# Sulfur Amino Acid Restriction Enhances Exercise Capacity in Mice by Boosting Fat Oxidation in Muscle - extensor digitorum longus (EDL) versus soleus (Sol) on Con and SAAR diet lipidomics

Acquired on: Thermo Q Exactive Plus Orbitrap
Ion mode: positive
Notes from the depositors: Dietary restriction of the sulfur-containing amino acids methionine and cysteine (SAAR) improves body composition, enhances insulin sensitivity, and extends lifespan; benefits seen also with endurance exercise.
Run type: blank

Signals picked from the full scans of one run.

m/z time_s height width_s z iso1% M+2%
858.752 1181 1.2e5 18 1 57 -
921.614 1181 1.0e5 13 - - -
739.747 1181 9.7e4 118 - - -
516.352 1181 5.8e4 15 - - -
610.184 1183 6.8e4 32 - - -
735.435 1183 6.0e4 20 - - -
683.673 1184 1.0e5 13 - - -
446.289 1184 7.4e4 7 - - -
256.263 1184 6.7e4 41 - - -
382.170 1184 5.9e4 8 - - -
434.274 1185 8.1e4 10 - - -
480.185 1185 6.9e4 27 - - -
478.301 1185 6.4e4 11 - - -
596.508 1185 5.8e4 13 - - -
575.575 1187 1.4e5 15 - - -
916.831 1187 1.3e5 17 1 64 -
977.857 1187 1.1e5 14 - - -
630.617 1188 8.8e4 13 - - -
618.617 1188 8.4e4 11 - - -
508.456 1188 8.1e4 27 - - -
283.282 1188 7.2e4 24 - - -
640.534 1188 6.9e4 28 - - -
863.788 1188 6.8e4 8 - - -
360.207 1190 8.0e4 58 - - -
766.553 1190 7.3e4 21 - - -
504.316 1190 6.9e4 25 - - -
266.255 1191 7.1e4 41 - - -
506.295 1191 6.1e4 13 - - -
795.707 1191 5.7e4 13 - - -
523.472 1192 7.9e4 29 - - -
828.716 1192 7.4e4 7 - - -
392.227 1192 7.0e4 45 - - -
646.378 1192 6.9e4 21 - - -
725.607 1194 7.5e4 41 - - -
640.586 1194 6.6e4 11 - - -
490.300 1194 6.3e4 20 - - -
740.705 1195 7.7e4 24 - - -
562.358 1195 7.3e4 20 - - -
448.289 1195 7.1e4 48 - - -
839.787 1195 6.0e4 11 - - -
698.648 1197 9.0e4 49 - - -
290.159 1197 6.2e4 18 - - -
880.832 1198 2.0e5 22 1 58 -
584.472 1198 7.6e4 32 - - -
406.279 1198 7.4e4 14 - - -
444.331 1198 7.2e4 41 - - -
721.741 1199 1.5e5 13 1 49 -
930.846 1199 1.2e5 20 1 69 -
782.697 1199 8.1e4 45 - - -
492.316 1199 7.8e4 10 - - -
478.301 1199 6.7e4 18 - - -
536.164 1199 6.5e4 42 - - -
322.318 1199 6.5e4 55 - - -
488.395 1201 9.1e4 58 - - -
779.592 1201 8.6e4 14 - - -
564.373 1201 7.9e4 15 - - -
832.712 1201 6.5e4 14 - - -
964.737 1202 1.9e5 20 1 60 -
563.575 1202 1.9e5 18 1 47 -
581.605 1202 8.9e4 11 - - -
766.553 1202 8.7e4 18 - - -
739.574 1202 8.7e4 21 - - -
440.357 1202 7.0e4 32 - - -
502.336 1204 7.6e4 45 - - -
684.395 1204 5.6e4 13 - - -
464.321 1205 8.5e4 48 - - -
944.863 1206 1.1e5 17 - - -
252.167 1206 8.8e4 79 - - -
632.633 1208 1.5e5 20 - - -
518.368 1208 6.8e4 29 - - -
432.280 1208 6.2e4 8 - - -
594.618 1209 1.7e5 18 - - -
311.313 1209 7.5e4 39 - - -
552.483 1209 5.9e4 10 - - -
761.723 1211 8.4e4 18 - - -
829.722 1211 7.0e4 8 - - -
766.691 1212 5.4e4 7 - - -
577.591 1215 1.2e5 17 - - -
502.411 1215 1.0e5 102 - - -
382.170 1215 7.7e4 10 - - -
603.606 1215 6.9e4 11 - - -
595.621 1215 6.7e4 10 - - -
460.289 1215 6.3e4 15 - - -
816.638 1215 6.1e4 14 - - -
550.358 1215 5.7e4 14 - - -
860.665 1216 6.9e4 49 - - -
558.326 1216 5.4e4 11 - - -
932.863 1218 1.6e5 24 1 62 -
908.862 1218 1.2e5 35 - - -
551.503 1218 1.0e5 41 - - -
490.300 1218 8.8e4 13 - - -
434.274 1218 6.9e4 11 - - -
400.320 1218 6.2e4 10 - - -
492.316 1218 6.1e4 18 - - -
889.803 1219 1.5e5 18 - - -
480.185 1219 7.1e4 11 - - -
590.390 1219 6.5e4 18 - - -
406.279 1219 6.3e4 7 - - -
423.240 1219 5.9e4 17 - - -
920.863 1220 1.9e5 21 1 69 -
724.714 1220 1.9e5 14 1 52 -
640.586 1220 7.5e4 22 - - -
536.342 1220 7.4e4 10 - - -
504.316 1220 7.2e4 25 - - -
494.331 1220 5.4e4 20 - - -
550.217 1222 8.8e4 58 - - -
251.127 1222 6.5e4 18 - - -
860.744 1223 7.8e4 34 - - -
946.879 1225 2.0e5 14 1 80 -
473.376 1225 9.3e4 39 - - -
562.358 1225 6.7e4 34 - - -
476.285 1226 9.1e4 36 - - -
284.330 1226 8.3e4 29 - - -
909.866 1226 8.1e4 17 - - -
958.878 1227 1.7e5 14 1 63 -
907.771 1227 1.4e5 11 - - -
944.864 1227 8.7e4 7 - - -
597.449 1227 8.7e4 65 - - -
603.534 1227 8.4e4 7 - - -
965.910 1227 7.4e4 45 - - -
518.368 1227 7.3e4 18 - - -
534.326 1229 5.9e4 10 - - -
934.879 1230 9.8e4 35 - - -
738.730 1232 1.4e5 11 1 51 -
617.622 1232 9.6e4 10 - - -
592.610 1232 9.4e4 7 - - -
591.606 1233 1.5e5 14 - - -
678.253 1233 7.5e4 14 - - -
383.330 1233 6.0e4 10 - - -
832.712 1234 7.2e4 36 - - -
444.331 1236 7.6e4 18 - - -
322.318 1236 7.3e4 20 - - -
396.228 1236 7.2e4 18 - - -
666.617 1236 6.9e4 8 - - -
752.537 1236 6.8e4 11 - - -
453.224 1237 7.3e4 49 - - -
675.676 1237 6.8e4 18 - - -
796.130 1237 6.5e4 20 - - -
494.331 1237 6.3e4 11 - - -
715.598 1237 6.3e4 13 - - -
928.832 1239 8.8e4 7 - - -
795.707 1239 7.3e4 11 - - -
816.638 1239 7.1e4 13 - - -
508.347 1239 6.7e4 15 - - -
280.263 1239 6.2e4 18 - - -
622.648 1240 1.1e5 20 - - -
290.159 1240 7.2e4 14 - - -
362.216 1240 5.5e4 14 - - -
604.405 1241 6.1e4 10 - - -
678.361 1241 5.4e4 7 - - -
976.998 1243 1.1e5 14 - - -
922.878 1243 8.3e4 15 - - -
605.622 1243 7.6e4 14 - - -
522.363 1243 7.4e4 32 - - -
699.638 1243 7.0e4 11 - - -
450.306 1243 6.1e4 17 - - -
848.666 1244 6.9e4 22 - - -
923.882 1246 8.4e4 7 - - -
828.718 1246 7.6e4 35 - - -
616.461 1246 7.1e4 27 - - -
596.508 1246 7.0e4 13 - - -
600.467 1246 6.7e4 24 - - -
916.831 1247 7.6e4 17 - - -
550.358 1247 5.8e4 8 - - -
767.581 1247 5.3e4 7 - - -
948.893 1248 7.9e4 11 - - -
504.316 1248 6.6e4 13 - - -
960.895 1253 6.2e4 14 - - -
764.705 1254 6.4e4 10 - - -
460.289 1255 7.4e4 27 - - -
